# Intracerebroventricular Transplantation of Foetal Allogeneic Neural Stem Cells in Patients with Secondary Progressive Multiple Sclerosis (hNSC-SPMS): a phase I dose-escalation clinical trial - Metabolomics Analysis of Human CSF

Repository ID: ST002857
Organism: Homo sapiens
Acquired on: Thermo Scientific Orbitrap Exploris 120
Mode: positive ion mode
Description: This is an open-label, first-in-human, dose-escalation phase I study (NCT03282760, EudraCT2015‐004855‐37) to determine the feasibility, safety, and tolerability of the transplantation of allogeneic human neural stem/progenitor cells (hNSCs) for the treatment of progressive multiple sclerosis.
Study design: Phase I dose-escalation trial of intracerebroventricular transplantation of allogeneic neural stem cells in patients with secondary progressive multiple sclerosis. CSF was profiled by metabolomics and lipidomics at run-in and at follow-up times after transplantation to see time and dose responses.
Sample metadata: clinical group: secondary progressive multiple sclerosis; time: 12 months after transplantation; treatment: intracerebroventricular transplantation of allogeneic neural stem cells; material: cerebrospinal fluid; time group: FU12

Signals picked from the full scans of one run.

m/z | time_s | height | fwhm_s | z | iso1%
174.9765 | 31 | 4.4e4 | 25 | - | -
110.5218 | 32 | 7.4e4 | 2 | - | -
186.9926 | 32 | 5.9e4 | 26 | - | -
177.9671 | 33 | 4.6e4 | 24 | - | -
163.9402 | 33 | 4.9e4 | 23 | - | -
110.5219 | 33 | 7.8e4 | 2 | - | -
88.5033 | 34 | 4.1e4 | 6 | - | -
71.5290 | 35 | 3.1e5 | 1 | - | -
102.0341 | 36 | 5.5e5 | 2 | - | -
103.0532 | 36 | 4.6e5 | 1 | - | -
130.5220 | 36 | 2.3e5 | 2 | - | -
280.5631 | 36 | 1.9e5 | 2 | - | -
125.0397 | 36 | 1.9e5 | 2 | - | -
122.5371 | 36 | 1.2e5 | 2 | - | -
120.0129 | 36 | 9.0e4 | 1 | - | -
127.0029 | 36 | 8.5e4 | 1 | - | -
245.9476 | 36 | 8.4e4 | 2 | - | -
296.9656 | 36 | 7.1e4 | 2 | - | -
167.0128 | 36 | 5.3e5 | 1 | - | -
97.5517 | 36 | 4.5e5 | 2 | - | -
97.0532 | 36 | 4.0e5 | 1 | - | -
239.9666 | 36 | 3.8e5 | 2 | - | -
242.6233 | 36 | 3.8e5 | 2 | - | -
103.5426 | 36 | 3.7e5 | 2 | - | -
91.0277 | 36 | 3.1e5 | 2 | - | -
255.9389 | 36 | 3.1e5 | 2 | - | -
143.9968 | 36 | 2.8e5 | 2 | - | -
140.5261 | 36 | 2.5e5 | 2 | - | -
80.5320 | 36 | 2.0e5 | 2 | - | -
250.9606 | 36 | 2.0e5 | 2 | - | -
140.0275 | 36 | 1.9e5 | 2 | - | -
109.5607 | 36 | 1.8e5 | 2 | - | -
87.5343 | 36 | 1.7e5 | 2 | - | -
103.5607 | 36 | 1.7e5 | 2 | - | -
149.5973 | 36 | 1.5e5 | 2 | - | -
243.5536 | 36 | 1.4e5 | 2 | - | -
88.0234 | 36 | 1.3e5 | 2 | - | -
69.0316 | 36 | 1.0e5 | 2 | - | -
413.8707 | 36 | 7.8e4 | 2 | - | -
145.0496 | 36 | 7.2e5 | 3 | - | -
261.0055 | 36 | 6.8e5 | 2 | 1 | 24
168.0506 | 36 | 6.5e5 | 2 | 1 | 19
103.0546 | 36 | 6.4e5 | 2 | - | -
95.5457 | 36 | 5.0e5 | 2 | - | -
82.0395 | 36 | 4.1e5 | 2 | - | -
423.9551 | 36 | 4.0e5 | 2 | 1 | 45
309.9745 | 36 | 3.9e5 | 2 | - | -
118.0351 | 36 | 3.4e5 | 2 | - | -
93.0389 | 36 | 3.3e5 | 2 | - | -
97.0535 | 36 | 3.3e5 | 2 | - | -
400.9389 | 36 | 3.1e5 | 2 | 1 | 40
92.5406 | 36 | 2.9e5 | 2 | - | -
219.9845 | 36 | 2.8e5 | 2 | - | -
127.0391 | 36 | 2.8e5 | 2 | - | -
233.6179 | 36 | 2.8e5 | 2 | - | -
99.5313 | 36 | 2.7e5 | 2 | - | -
182.9626 | 36 | 2.6e5 | 2 | - | -
119.0141 | 36 | 2.5e5 | 2 | - | -
121.0649 | 36 | 2.5e5 | 3 | - | -
257.9773 | 36 | 2.4e5 | 1 | - | -
128.5197 | 36 | 2.4e5 | 2 | - | -
310.9754 | 36 | 2.2e5 | 2 | - | -
284.0801 | 36 | 2.0e5 | 2 | 2 | 58
103.0505 | 36 | 1.9e5 | 2 | - | -
242.9949 | 36 | 1.8e5 | 2 | - | -
270.0310 | 36 | 1.6e5 | 2 | - | -
337.9695 | 36 | 1.5e5 | 3 | - | -
165.0509 | 36 | 1.5e5 | 2 | - | -
206.6489 | 36 | 1.4e5 | 2 | - | -
354.5820 | 36 | 1.3e5 | 1 | - | -
104.5415 | 36 | 1.2e5 | 2 | - | -
426.9535 | 36 | 1.2e5 | 2 | - | -
216.9507 | 36 | 1.2e5 | 2 | - | -
76.0395 | 36 | 1.2e5 | 3 | - | -
244.0526 | 36 | 1.2e5 | 2 | - | -
385.8757 | 36 | 1.1e5 | 2 | - | -
90.0467 | 36 | 1.1e5 | 2 | - | -
395.9599 | 36 | 1.1e5 | 2 | - | -
386.8764 | 36 | 9.9e4 | 2 | - | -
249.9257 | 36 | 9.5e4 | 2 | - | -
256.0152 | 36 | 9.3e4 | 1 | - | -
112.0558 | 36 | 8.0e4 | 2 | - | -
221.9308 | 36 | 7.7e4 | 1 | - | -
227.9829 | 36 | 4.8e4 | 17 | - | -
244.9468 | 36 | 6.6e5 | 2 | - | -
71.5307 | 36 | 5.1e5 | 2 | - | -
147.0251 | 36 | 4.6e5 | 2 | - | -
284.0215 | 36 | 4.3e5 | 2 | 1 | 29
75.0323 | 36 | 4.2e5 | 2 | - | -
280.0630 | 36 | 4.1e5 | 2 | - | -
200.9729 | 36 | 4.0e5 | 2 | 1 | 25
85.0449 | 36 | 3.9e5 | 2 | - | -
156.0506 | 36 | 3.5e5 | 2 | - | -
286.9585 | 36 | 3.5e5 | 2 | - | -
156.0142 | 36 | 3.1e5 | 2 | - | -
243.0536 | 36 | 2.6e5 | 2 | - | -
220.9812 | 36 | 2.4e5 | 2 | - | -
317.0724 | 36 | 2.2e5 | 2 | - | -
288.9560 | 36 | 1.8e5 | 2 | - | -
142.0349 | 36 | 1.8e5 | 2 | - | -
186.9810 | 36 | 1.7e5 | 2 | - | -
318.0712 | 36 | 1.7e5 | 2 | - | -
286.0258 | 36 | 1.6e5 | 2 | - | -
340.9166 | 36 | 1.5e5 | 2 | - | -
195.0614 | 36 | 1.4e5 | 2 | - | -
184.9605 | 36 | 1.4e5 | 2 | - | -
90.0455 | 36 | 1.4e5 | 2 | - | -
471.2077 | 36 | 1.3e5 | 2 | - | -
164.0669 | 36 | 1.3e5 | 2 | - | -
172.0455 | 36 | 1.3e5 | 2 | - | -
75.0299 | 36 | 1.2e5 | 2 | - | -
384.9258 | 36 | 1.2e5 | 2 | - | -
104.0346 | 36 | 1.2e5 | 1 | - | -
101.0113 | 36 | 1.2e5 | 2 | - | -
273.9495 | 36 | 1.1e5 | 2 | - | -
239.0163 | 36 | 1.0e5 | 2 | - | -
73.0280 | 36 | 8.8e4 | 2 | - | -
99.0443 | 36 | 8.7e4 | 2 | - | -
227.9446 | 36 | 8.6e4 | 2 | - | -
125.5299 | 36 | 8.2e4 | 2 | - | -
270.9460 | 36 | 8.1e4 | 2 | - | -
113.5319 | 36 | 7.1e4 | 2 | - | -
119.5144 | 36 | 6.5e4 | 2 | - | -
65.0111 | 36 | 6.3e4 | 1 | - | -
356.9809 | 36 | 5.2e4 | 2 | - | -
272.9417 | 37 | 6.5e5 | 2 | - | -
118.0864 | 37 | 5.0e5 | 2 | - | -
98.0346 | 37 | 3.1e5 | 2 | - | -
103.5482 | 37 | 2.8e5 | 2 | - | -
218.1570 | 37 | 2.8e5 | 3 | 2 | 42
97.0546 | 37 | 2.7e5 | 2 | - | -
108.0733 | 37 | 2.6e5 | 2 | - | -
245.9948 | 37 | 2.2e5 | 2 | - | -
107.0398 | 37 | 2.1e5 | 1 | - | -
134.0450 | 37 | 2.1e5 | 2 | - | -
366.0996 | 37 | 1.9e5 | 1 | 3 | 60
174.0247 | 37 | 1.7e5 | 2 | - | -
246.9445 | 37 | 1.7e5 | 2 | - | -
104.0534 | 37 | 1.6e5 | 1 | - | -
78.0369 | 37 | 1.6e5 | 2 | - | -
172.0386 | 37 | 1.5e5 | 2 | - | -
144.0656 | 37 | 1.5e5 | 2 | - | -
260.0102 | 37 | 1.4e5 | 2 | - | -
99.0424 | 37 | 1.4e5 | 2 | - | -
161.0296 | 37 | 1.4e5 | 1 | - | -
144.9822 | 37 | 1.4e5 | 2 | - | -
192.0619 | 37 | 1.3e5 | 2 | - | -
221.6179 | 37 | 1.1e5 | 2 | - | -
407.1026 | 37 | 1.1e5 | 2 | - | -
140.0557 | 37 | 1.1e5 | 2 | - | -
111.5582 | 37 | 9.5e4 | 2 | - | -
131.5208 | 37 | 9.0e4 | 2 | - | -
130.1591 | 37 | 8.4e4 | 1 | - | -
299.9639 | 37 | 8.3e4 | 2 | - | -
231.0352 | 37 | 8.2e4 | 2 | - | -
113.0399 | 37 | 7.0e4 | 2 | - | -
214.0048 | 37 | 6.2e4 | 2 | - | -
119.0857 | 37 | 3.8e5 | 3 | - | -
87.0806 | 37 | 2.5e5 | 1 | - | -
282.0309 | 37 | 2.2e5 | 3 | 1 | 23
325.0887 | 37 | 2.1e5 | 1 | - | -
92.5415 | 37 | 2.1e5 | 2 | - | -
148.9770 | 37 | 2.0e5 | 2 | - | -
80.0344 | 37 | 1.9e5 | 2 | - | -
86.9927 | 37 | 1.6e5 | 1 | - | -
281.0616 | 37 | 1.5e5 | 2 | - | -
304.9691 | 37 | 1.2e5 | 2 | - | -
382.9285 | 37 | 1.2e5 | 2 | - | -
170.0964 | 37 | 1.2e5 | 2 | - | -
232.1727 | 37 | 1.1e5 | 2 | - | -
102.1279 | 37 | 1.1e5 | 2 | - | -
246.0014 | 37 | 8.3e4 | 1 | - | -
105.0035 | 37 | 6.7e4 | 1 | - | -
339.9670 | 37 | 5.3e4 | 2 | - | -
133.0973 | 37 | 2.9e5 | 1 | - | -
130.0863 | 37 | 2.2e5 | 1 | - | -
268.9481 | 37 | 1.4e5 | 2 | - | -
114.5585 | 37 | 1.4e5 | 2 | - | -
311.9719 | 37 | 1.3e5 | 2 | - | -
287.9594 | 37 | 1.3e5 | 2 | - | -
355.9800 | 37 | 1.1e5 | 2 | - | -
404.9229 | 37 | 5.6e5 | 1 | - | -
156.0768 | 37 | 5.0e5 | 4 | - | -
382.9410 | 37 | 1.7e5 | 1 | - | -
291.9765 | 38 | 6.3e5 | 1 | - | -
250.9499 | 38 | 3.9e5 | 1 | - | -
472.9104 | 38 | 3.8e5 | 1 | - | -
426.9174 | 38 | 2.7e5 | 2 | - | -
646.8756 | 38 | 3.3e5 | 1 | 2 | 43
177.9961 | 38 | 2.4e5 | 2 | - | -
772.3542 | 38 | 2.2e5 | 1 | - | -
660.8727 | 38 | 2.0e5 | 1 | - | -
494.9049 | 38 | 1.6e5 | 1 | - | -
562.8926 | 38 | 1.1e5 | 1 | - | -
773.8563 | 38 | 8.2e4 | 1 | - | -
304.8945 | 38 | 7.7e4 | 1 | - | -
193.1311 | 38 | 7.3e4 | 2 | - | -
782.8506 | 38 | 6.3e5 | 2 | 2 | 53
714.8630 | 38 | 5.7e5 | 2 | 2 | 60
205.9578 | 38 | 5.2e5 | 2 | - | -
